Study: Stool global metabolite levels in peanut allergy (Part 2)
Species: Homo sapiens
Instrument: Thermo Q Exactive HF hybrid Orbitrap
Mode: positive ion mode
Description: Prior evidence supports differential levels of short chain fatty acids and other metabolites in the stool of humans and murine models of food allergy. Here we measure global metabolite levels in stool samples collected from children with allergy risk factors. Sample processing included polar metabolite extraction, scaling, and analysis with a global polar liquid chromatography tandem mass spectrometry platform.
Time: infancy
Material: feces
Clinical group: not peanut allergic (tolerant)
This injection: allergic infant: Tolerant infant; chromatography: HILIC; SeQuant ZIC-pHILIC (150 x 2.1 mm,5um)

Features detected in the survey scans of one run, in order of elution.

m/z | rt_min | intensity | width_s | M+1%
102.0557 | 8.61 | 5.5e5 | 18 | -
198.1970 | 8.61 | 4.9e5 | 23 | -
399.1956 | 8.61 | 3.5e5 | 14 | 10
245.1599 | 8.61 | 3.1e5 | 23 | -
245.1620 | 8.61 | 3.1e5 | 23 | -
178.1501 | 8.61 | 3.0e5 | 13 | -
237.0881 | 8.61 | 2.9e5 | 27 | -
285.1043 | 8.61 | 2.2e5 | 22 | -
379.1921 | 8.61 | 2.2e5 | 15 | 15
260.1618 | 8.61 | 2.1e5 | 11 | -
190.1075 | 8.61 | 1.9e5 | 24 | -
186.1128 | 8.61 | 1.8e5 | 13 | -
112.0511 | 8.61 | 1.7e5 | 14 | -
248.0948 | 8.61 | 1.6e5 | 14 | -
221.3128 | 8.61 | 1.6e5 | 16 | -
455.1649 | 8.61 | 1.4e5 | 23 | -
203.3958 | 8.61 | 1.3e5 | 15 | -
204.7821 | 8.61 | 1.2e5 | 7 | -
73.0289 | 8.61 | 1.0e5 | 12 | -
331.2356 | 8.61 | 1.0e5 | 15 | -
136.0431 | 8.64 | 7.8e5 | 15 | -
205.0836 | 8.64 | 1.6e5 | 7 | -
173.1289 | 8.64 | 1.4e5 | 24 | -
175.0233 | 8.64 | 1.1e5 | 6 | -
186.0305 | 8.64 | 1.1e5 | 18 | -
153.0413 | 8.66 | 8.9e5 | 15 | -
162.1130 | 8.66 | 4.7e5 | 19 | -
110.0719 | 8.66 | 3.8e5 | 13 | -
205.1176 | 8.66 | 2.5e5 | 14 | -
379.1879 | 8.66 | 2.2e5 | 18 | -
170.0429 | 8.66 | 1.8e5 | 7 | -
220.1192 | 8.66 | 1.5e5 | 12 | -
130.0505 | 8.66 | 1.4e5 | 19 | -
244.1280 | 8.66 | 1.4e5 | 19 | -
244.0104 | 8.66 | 1.2e5 | 31 | -
212.0646 | 8.68 | 4.2e5 | 15 | -
226.1082 | 8.68 | 3.8e5 | 17 | -
204.1416 | 8.68 | 3.7e5 | 28 | -
111.0559 | 8.68 | 2.6e5 | 17 | -
331.2323 | 8.68 | 1.1e5 | 17 | -
326.0692 | 8.68 | 1.1e5 | 14 | -
167.0919 | 8.68 | 1.1e5 | 7 | -
236.1489 | 8.71 | 5.3e5 | 15 | -
275.1227 | 8.71 | 5.2e5 | 17 | 13
226.1068 | 8.71 | 2.9e5 | 17 | -
171.1497 | 8.71 | 1.9e5 | 30 | -
178.1517 | 8.71 | 1.9e5 | 13 | -
173.1294 | 8.71 | 1.3e5 | 7 | -
216.0985 | 8.71 | 1.2e5 | 14 | -
287.0710 | 8.71 | 1.1e5 | 9 | -
173.0563 | 8.73 | 8.2e5 | 16 | -
236.1503 | 8.73 | 5.5e5 | 15 | 12
275.1250 | 8.73 | 5.3e5 | 20 | 10
89.1081 | 8.73 | 4.3e5 | 27 | -
423.2184 | 8.73 | 3.3e5 | 19 | 30
449.2296 | 8.73 | 2.9e5 | 17 | -
285.0889 | 8.73 | 2.3e5 | 16 | -
205.1375 | 8.73 | 2.0e5 | 18 | -
159.1127 | 8.73 | 1.8e5 | 12 | -
158.0818 | 8.73 | 1.7e5 | 21 | -
285.0918 | 8.73 | 1.6e5 | 24 | -
306.1167 | 8.73 | 1.6e5 | 13 | -
225.6205 | 8.73 | 1.4e5 | 13 | -
181.0589 | 8.73 | 1.2e5 | 10 | -
74.0609 | 8.73 | 1.1e5 | 15 | -
133.0324 | 8.76 | 1.6e5 | 7 | -
306.1203 | 8.76 | 1.5e5 | 11 | -
158.0455 | 8.76 | 1.4e5 | 10 | -
184.0608 | 8.76 | 1.3e5 | 12 | -
95.0613 | 8.76 | 1.1e5 | 18 | -
245.0836 | 8.78 | 7.5e5 | 17 | 18
86.0971 | 8.78 | 7.3e5 | 10 | -
263.1613 | 8.78 | 7.2e5 | 20 | -
131.0456 | 8.78 | 5.7e5 | 18 | -
225.1202 | 8.78 | 4.9e5 | 12 | 19
423.2141 | 8.78 | 4.3e5 | 17 | 18
139.0185 | 8.78 | 3.0e5 | 39 | -
111.0561 | 8.78 | 2.8e5 | 9 | -
133.1057 | 8.78 | 2.4e5 | 14 | -
167.0920 | 8.78 | 2.2e5 | 13 | -
142.0699 | 8.78 | 2.1e5 | 14 | -
257.1315 | 8.78 | 2.0e5 | 13 | -
123.0561 | 8.78 | 2.0e5 | 19 | -
189.0877 | 8.78 | 1.8e5 | 10 | -
180.1597 | 8.78 | 1.2e5 | 27 | -
160.0744 | 8.78 | 1.1e5 | 20 | -
263.1593 | 8.80 | 8.4e5 | 20 | 11
114.0920 | 8.80 | 6.7e5 | 54 | -
246.0962 | 8.80 | 4.5e5 | 13 | -
144.9827 | 8.80 | 4.3e5 | 31 | -
198.1974 | 8.80 | 3.5e5 | 32 | 14
449.2342 | 8.80 | 3.4e5 | 12 | 21
134.0817 | 8.80 | 3.3e5 | 22 | -
234.0762 | 8.80 | 2.6e5 | 30 | -
221.1144 | 8.80 | 2.4e5 | 21 | -
174.0390 | 8.80 | 2.3e5 | 15 | -
256.0807 | 8.80 | 1.2e5 | 13 | -
283.1636 | 8.80 | 1.2e5 | 10 | -
234.0982 | 8.83 | 5.4e5 | 12 | -
246.0940 | 8.83 | 4.3e5 | 17 | -
176.0923 | 8.83 | 3.6e5 | 34 | -
100.0401 | 8.83 | 2.8e5 | 12 | -
130.0592 | 8.83 | 2.2e5 | 10 | -
182.0790 | 8.83 | 1.8e5 | 11 | -
187.0582 | 8.85 | 4.7e5 | 16 | -
234.0968 | 8.85 | 4.2e5 | 16 | -
203.1029 | 8.85 | 3.7e5 | 11 | -
188.0918 | 8.85 | 3.3e5 | 15 | -
182.1024 | 8.85 | 3.2e5 | 12 | -
131.0822 | 8.85 | 3.2e5 | 10 | -
234.0783 | 8.85 | 2.6e5 | 31 | -
118.0506 | 8.85 | 2.1e5 | 13 | -
130.1123 | 8.85 | 1.7e5 | 7 | -
347.1219 | 8.85 | 1.6e5 | 17 | -
217.0693 | 8.85 | 1.4e5 | 11 | -
368.1533 | 8.85 | 1.1e5 | 17 | -
187.0802 | 8.88 | 2.0e5 | 6 | -
214.0919 | 8.88 | 2.0e5 | 14 | -
184.0612 | 8.88 | 1.7e5 | 9 | -
178.0847 | 8.88 | 1.1e5 | 13 | -
206.0452 | 8.90 | 7.3e5 | 14 | 11
306.1675 | 8.90 | 5.5e5 | 13 | 18
192.0868 | 8.90 | 4.3e5 | 13 | -
198.1243 | 8.90 | 3.2e5 | 11 | -
160.1340 | 8.90 | 2.8e5 | 14 | -
182.1032 | 8.90 | 2.6e5 | 23 | -
176.0926 | 8.90 | 2.4e5 | 9 | -
96.0452 | 8.90 | 2.4e5 | 14 | -
81.0536 | 8.90 | 1.9e5 | 29 | -
96.0815 | 8.90 | 1.8e5 | 25 | -
347.1260 | 8.90 | 1.6e5 | 14 | -
146.9810 | 8.90 | 1.6e5 | 19 | -
177.1298 | 8.90 | 1.5e5 | 10 | -
247.1311 | 8.90 | 1.3e5 | 9 | -
348.1069 | 8.90 | 1.0e5 | 7 | -
306.1646 | 8.93 | 7.3e5 | 10 | 14
118.1091 | 8.93 | 3.2e5 | 10 | -
160.1330 | 8.93 | 2.5e5 | 19 | -
328.1485 | 8.93 | 2.5e5 | 14 | 15
288.2046 | 8.93 | 2.1e5 | 26 | -
174.0396 | 8.93 | 1.9e5 | 9 | -
182.0797 | 8.93 | 1.6e5 | 9 | -
550.7514 | 8.93 | 1.3e5 | 23 | 68
158.0819 | 8.93 | 1.1e5 | 9 | -
135.1020 | 8.95 | 7.6e5 | 34 | -
86.0608 | 8.95 | 4.4e5 | 14 | -
188.0927 | 8.95 | 4.1e5 | 14 | -
86.0971 | 8.95 | 3.1e5 | 24 | -
160.0613 | 8.95 | 2.1e5 | 9 | -
328.1522 | 8.95 | 2.0e5 | 16 | 18
294.1677 | 8.95 | 2.0e5 | 12 | -
152.1287 | 8.95 | 1.8e5 | 18 | -
208.1190 | 8.95 | 1.7e5 | 13 | -
439.2166 | 8.95 | 1.3e5 | 13 | -
219.1233 | 8.95 | 1.2e5 | 8 | -
352.1045 | 8.97 | 8.5e5 | 14 | 19
352.1074 | 8.97 | 6.9e5 | 14 | 23
213.0990 | 8.97 | 2.3e5 | 13 | -
294.1644 | 8.97 | 2.3e5 | 16 | -
352.1812 | 8.97 | 2.2e5 | 15 | 34
221.1124 | 8.97 | 1.6e5 | 31 | -
74.0972 | 8.97 | 1.4e5 | 26 | -
214.0818 | 8.97 | 1.2e5 | 10 | -
130.1089 | 8.97 | 1.2e5 | 12 | -
169.0695 | 8.97 | 1.1e5 | 11 | -
128.0711 | 8.97 | 1.1e5 | 28 | -
123.0406 | 8.97 | 1.1e5 | 11 | -
131.0839 | 8.99 | 5.8e5 | 16 | -
118.0628 | 8.99 | 5.6e5 | 8 | -
352.1779 | 8.99 | 3.2e5 | 17 | 23
129.7345 | 8.99 | 2.8e5 | 15 | 23
124.0876 | 8.99 | 1.3e5 | 11 | -
295.1672 | 8.99 | 1.2e5 | 10 | -
139.0589 | 8.99 | 1.2e5 | 9 | -
273.1067 | 8.99 | 1.2e5 | 12 | -
131.0625 | 8.99 | 1.2e5 | 11 | -
410.2235 | 8.99 | 1.2e5 | 7 | -
131.1169 | 9.02 | 1.4e5 | 9 | -
228.0833 | 9.02 | 1.3e5 | 12 | -
205.0911 | 9.04 | 5.4e5 | 11 | -
144.9827 | 9.04 | 3.2e5 | 14 | -
261.1462 | 9.04 | 2.4e5 | 7 | -
190.1079 | 9.04 | 1.7e5 | 18 | -
208.1175 | 9.04 | 1.5e5 | 19 | -
171.0964 | 9.04 | 1.2e5 | 13 | -
207.1050 | 9.07 | 4.9e5 | 15 | -
113.0351 | 9.07 | 3.2e5 | 13 | -
489.1843 | 9.07 | 2.9e5 | 18 | -
152.0685 | 9.07 | 2.5e5 | 10 | -
288.2015 | 9.07 | 2.5e5 | 28 | -
107.8688 | 9.07 | 1.4e5 | 11 | -
129.7621 | 9.07 | 1.3e5 | 12 | -
130.4123 | 9.07 | 1.3e5 | 15 | -
96.2155 | 9.07 | 1.2e5 | 32 | -
146.9811 | 9.07 | 1.1e5 | 9 | -
118.3683 | 9.07 | 1.1e5 | 7 | -
77.9342 | 9.07 | 1.1e5 | 12 | -
121.7731 | 9.07 | 1.1e5 | 15 | -
187.1087 | 9.09 | 4.1e5 | 17 | -
447.2188 | 9.09 | 4.1e5 | 19 | 37
118.0998 | 9.09 | 3.9e5 | 14 | -
130.1016 | 9.09 | 3.0e5 | 19 | -
261.1431 | 9.09 | 2.7e5 | 34 | -
278.1220 | 9.09 | 2.1e5 | 15 | -
117.7833 | 9.09 | 2.0e5 | 15 | -
72.0926 | 9.09 | 2.0e5 | 17 | -
224.0565 | 9.09 | 1.9e5 | 11 | -
213.0995 | 9.09 | 1.8e5 | 17 | -
72.0704 | 9.09 | 1.6e5 | 15 | -
144.1023 | 9.09 | 1.5e5 | 9 | -
250.0741 | 9.09 | 1.5e5 | 7 | -
228.0854 | 9.09 | 1.3e5 | 7 | -
77.0920 | 9.12 | 3.8e5 | 11 | -
272.1353 | 9.12 | 2.5e5 | 14 | -
123.0969 | 9.12 | 2.4e5 | 9 | -
278.1252 | 9.12 | 1.5e5 | 15 | -
522.1884 | 9.12 | 1.4e5 | 14 | -
103.1236 | 9.12 | 1.2e5 | 15 | -
218.1581 | 9.12 | 1.1e5 | 17 | -
277.0880 | 9.15 | 7.2e5 | 17 | 18
114.0668 | 9.15 | 4.6e5 | 14 | -
117.7822 | 9.15 | 4.0e5 | 13 | -
118.3924 | 9.15 | 3.6e5 | 10 | -
159.1135 | 9.15 | 2.3e5 | 13 | -
130.4401 | 9.15 | 2.3e5 | 17 | -
340.1776 | 9.15 | 2.1e5 | 17 | -
72.0707 | 9.15 | 1.8e5 | 17 | -
117.8059 | 9.15 | 1.6e5 | 12 | -
118.3684 | 9.15 | 1.5e5 | 8 | -
224.0544 | 9.15 | 1.4e5 | 11 | -
372.1887 | 9.15 | 1.3e5 | 6 | -
334.1845 | 9.15 | 1.2e5 | 8 | -
240.1080 | 9.15 | 1.2e5 | 13 | -
156.0774 | 9.15 | 1.2e5 | 15 | -
335.1803 | 9.15 | 1.1e5 | 6 | -
119.0838 | 9.17 | 8.9e5 | 17 | -
277.0907 | 9.17 | 7.7e5 | 17 | 17
268.0891 | 9.17 | 5.9e5 | 18 | -
272.1327 | 9.17 | 3.4e5 | 11 | -
118.0402 | 9.17 | 3.0e5 | 15 | -
159.1125 | 9.17 | 3.0e5 | 9 | -
489.1786 | 9.17 | 2.8e5 | 27 | -
299.1698 | 9.17 | 1.2e5 | 14 | -
186.0770 | 9.20 | 8.1e5 | 13 | -
118.0748 | 9.20 | 6.8e5 | 10 | -
268.0916 | 9.20 | 6.2e5 | 20 | -
376.1309 | 9.20 | 4.2e5 | 21 | 18
376.1345 | 9.20 | 3.9e5 | 15 | 20
132.6969 | 9.20 | 2.6e5 | 12 | -
247.1045 | 9.20 | 2.5e5 | 10 | -
148.0975 | 9.20 | 2.4e5 | 6 | -
201.1608 | 9.20 | 2.3e5 | 11 | -
150.0591 | 9.20 | 2.2e5 | 9 | -
513.1887 | 9.20 | 2.2e5 | 10 | -
133.4264 | 9.20 | 2.1e5 | 9 | -
256.1524 | 9.20 | 2.0e5 | 8 | -
299.1727 | 9.20 | 1.9e5 | 8 | -
74.0972 | 9.20 | 1.5e5 | 14 | -
331.2336 | 9.20 | 1.4e5 | 17 | -
116.0916 | 9.22 | 7.6e5 | 19 | -
287.0973 | 9.22 | 3.4e5 | 8 | -
287.0947 | 9.22 | 3.3e5 | 6 | -
164.0747 | 9.22 | 2.2e5 | 9 | -
72.0452 | 9.22 | 2.0e5 | 9 | -
400.1422 | 9.22 | 1.9e5 | 11 | -
143.0705 | 9.22 | 1.7e5 | 6 | -
354.2839 | 9.22 | 1.6e5 | 5 | -
238.1292 | 9.22 | 1.6e5 | 9 | -
345.2243 | 9.22 | 1.4e5 | 28 | -
132.7253 | 9.22 | 1.0e5 | 8 | -
217.1538 | 9.25 | 6.9e5 | 17 | -
302.2093 | 9.25 | 6.8e5 | 6 | -
163.1334 | 9.25 | 2.9e5 | 17 | -
171.1134 | 9.25 | 2.7e5 | 25 | -
89.1081 | 9.25 | 2.6e5 | 13 | -
161.0810 | 9.25 | 2.2e5 | 6 | -
133.0057 | 9.25 | 1.7e5 | 9 | -
260.1961 | 9.25 | 1.7e5 | 8 | -
218.1134 | 9.25 | 1.6e5 | 12 | -
116.0576 | 9.28 | 6.8e5 | 11 | -
164.0741 | 9.28 | 1.8e5 | 10 | -
279.0996 | 9.30 | 5.8e5 | 11 | -
189.1229 | 9.30 | 4.9e5 | 6 | -
249.1262 | 9.30 | 4.9e5 | 13 | -
447.2144 | 9.30 | 4.6e5 | 36 | -
302.2059 | 9.30 | 4.4e5 | 15 | -
115.7975 | 9.30 | 3.4e5 | 24 | -
116.3456 | 9.30 | 3.0e5 | 9 | -
146.1178 | 9.30 | 2.8e5 | 15 | -
244.1280 | 9.30 | 1.7e5 | 13 | -
262.1287 | 9.30 | 1.3e5 | 9 | -
162.0763 | 9.32 | 5.1e5 | 21 | -
325.1737 | 9.32 | 1.8e5 | 15 | -
96.2197 | 9.32 | 1.8e5 | 7 | -
77.9380 | 9.32 | 1.7e5 | 9 | -
201.1589 | 9.32 | 1.4e5 | 11 | -
116.0388 | 9.32 | 1.2e5 | 5 | -
279.1024 | 9.35 | 6.5e5 | 10 | -
116.3678 | 9.35 | 5.2e5 | 21 | -
338.1639 | 9.35 | 3.4e5 | 6 | -
224.0929 | 9.37 | 3.1e5 | 9 | -
325.1769 | 9.37 | 2.7e5 | 7 | -
237.1472 | 9.37 | 2.4e5 | 7 | -
121.0815 | 9.39 | 4.4e5 | 12 | -
224.0913 | 9.39 | 3.1e5 | 12 | -
107.8729 | 9.39 | 1.7e5 | 20 | -
116.0259 | 9.42 | 8.7e5 | 18 | -
138.0531 | 9.42 | 6.4e5 | 11 | -
327.1580 | 9.42 | 2.4e5 | 10 | -
116.3460 | 9.42 | 2.1e5 | 8 | -
122.1091 | 9.42 | 2.1e5 | 9 | -
116.3690 | 9.44 | 8.9e5 | 12 | -
204.1418 | 9.44 | 6.1e5 | 17 | -
116.1160 | 9.47 | 8.4e5 | 12 | -
218.1143 | 9.47 | 2.0e5 | 13 | -
70.0553 | 9.47 | 1.2e5 | 17 | -
211.1065 | 9.50 | 8.8e5 | 12 | -
121.0816 | 9.50 | 4.8e5 | 11 | -
232.1364 | 9.50 | 4.7e5 | 18 | -
157.0976 | 9.50 | 3.6e5 | 31 | -
75.0764 | 9.50 | 2.6e5 | 20 | -
115.6820 | 9.50 | 2.0e5 | 14 | -
211.1044 | 9.52 | 6.6e5 | 12 | -
115.7750 | 9.52 | 5.9e5 | 20 | -
176.1290 | 9.52 | 5.6e5 | 12 | -
90.0558 | 9.52 | 2.7e5 | 22 | -
190.1268 | 9.52 | 2.5e5 | 9 | -
116.4622 | 9.52 | 1.8e5 | 11 | -
242.1570 | 9.55 | 4.5e5 | 12 | -
210.0758 | 9.55 | 3.1e5 | 14 | -
158.0926 | 9.55 | 1.6e5 | 9 | -
187.1085 | 9.55 | 1.5e5 | 14 | -
210.0771 | 9.58 | 3.4e5 | 9 | -
287.1305 | 9.58 | 3.4e5 | 9 | -
86.0972 | 9.58 | 2.3e5 | 9 | -
182.0446 | 9.58 | 2.1e5 | 10 | -
354.2846 | 9.58 | 1.4e5 | 25 | -
218.1379 | 9.58 | 1.3e5 | 11 | -
311.1597 | 9.58 | 1.2e5 | 18 | -
218.1398 | 9.58 | 1.1e5 | 10 | -
167.0570 | 9.60 | 4.0e5 | 10 | -
139.0181 | 9.60 | 2.5e5 | 9 | -
192.0860 | 9.60 | 2.2e5 | 21 | -
136.0763 | 9.60 | 2.2e5 | 9 | -
123.0407 | 9.60 | 1.9e5 | 36 | -
178.1073 | 9.60 | 1.7e5 | 13 | -
362.1410 | 9.60 | 1.5e5 | 14 | -
134.0648 | 9.60 | 1.5e5 | 14 | -
126.0554 | 9.60 | 1.3e5 | 6 | -
180.1598 | 9.60 | 1.2e5 | 13 | -
168.0654 | 9.60 | 1.2e5 | 9 | -
245.1389 | 9.60 | 1.1e5 | 6 | -
114.0555 | 9.60 | 1.1e5 | 9 | -
231.1714 | 9.63 | 4.9e5 | 16 | -
143.0820 | 9.63 | 4.1e5 | 12 | -
217.1539 | 9.63 | 2.8e5 | 21 | -
327.1601 | 9.63 | 2.2e5 | 12 | -
177.0869 | 9.63 | 2.0e5 | 6 | -
171.1137 | 9.63 | 1.9e5 | 8 | -
269.1509 | 9.63 | 1.4e5 | 6 | -
232.1192 | 9.63 | 1.2e5 | 13 | -
218.1035 | 9.63 | 1.2e5 | 11 | -
288.1916 | 9.63 | 1.1e5 | 10 | -
190.1436 | 9.63 | 1.1e5 | 7 | -
217.1557 | 9.65 | 3.5e5 | 19 | -
176.0921 | 9.65 | 2.9e5 | 14 | -
144.9824 | 9.65 | 2.2e5 | 12 | -
173.0918 | 9.65 | 1.6e5 | 6 | -
158.0815 | 9.65 | 1.2e5 | 7 | -
210.1118 | 9.65 | 1.2e5 | 13 | -
269.1483 | 9.65 | 1.2e5 | 13 | -
262.1278 | 9.65 | 1.0e5 | 18 | -
147.0769 | 9.67 | 4.8e5 | 13 | -
231.1694 | 9.67 | 4.0e5 | 16 | 27
126.0555 | 9.67 | 2.7e5 | 15 | -
141.0661 | 9.67 | 2.5e5 | 31 | -
166.0869 | 9.67 | 1.2e5 | 20 | -
250.1276 | 9.70 | 8.6e5 | 18 | 12
250.1295 | 9.70 | 8.0e5 | 16 | 13
100.0763 | 9.70 | 3.9e5 | 27 | -
288.2044 | 9.70 | 2.4e5 | 13 | -
103.0333 | 9.70 | 1.5e5 | 7 | -
236.1117 | 9.70 | 1.1e5 | 9 | -
162.0766 | 9.72 | 3.4e5 | 16 | -
210.1134 | 9.72 | 2.1e5 | 12 | -
245.1851 | 9.72 | 1.5e5 | 11 | -
74.0972 | 9.72 | 1.3e5 | 22 | -
245.1874 | 9.72 | 1.3e5 | 13 | -
247.1277 | 9.72 | 1.2e5 | 10 | -
244.1282 | 9.72 | 1.1e5 | 15 | -
191.1058 | 9.72 | 1.1e5 | 7 | -
240.1064 | 9.72 | 1.0e5 | 8 | -
223.0998 | 9.74 | 9.1e5 | 14 | 16
89.1080 | 9.74 | 4.9e5 | 26 | -
139.0184 | 9.74 | 4.0e5 | 16 | -
234.0762 | 9.74 | 3.1e5 | 21 | -
288.2016 | 9.74 | 2.7e5 | 18 | -
144.9828 | 9.74 | 2.6e5 | 9 | -
213.0980 | 9.74 | 2.4e5 | 21 | -
141.0665 | 9.74 | 2.2e5 | 11 | -
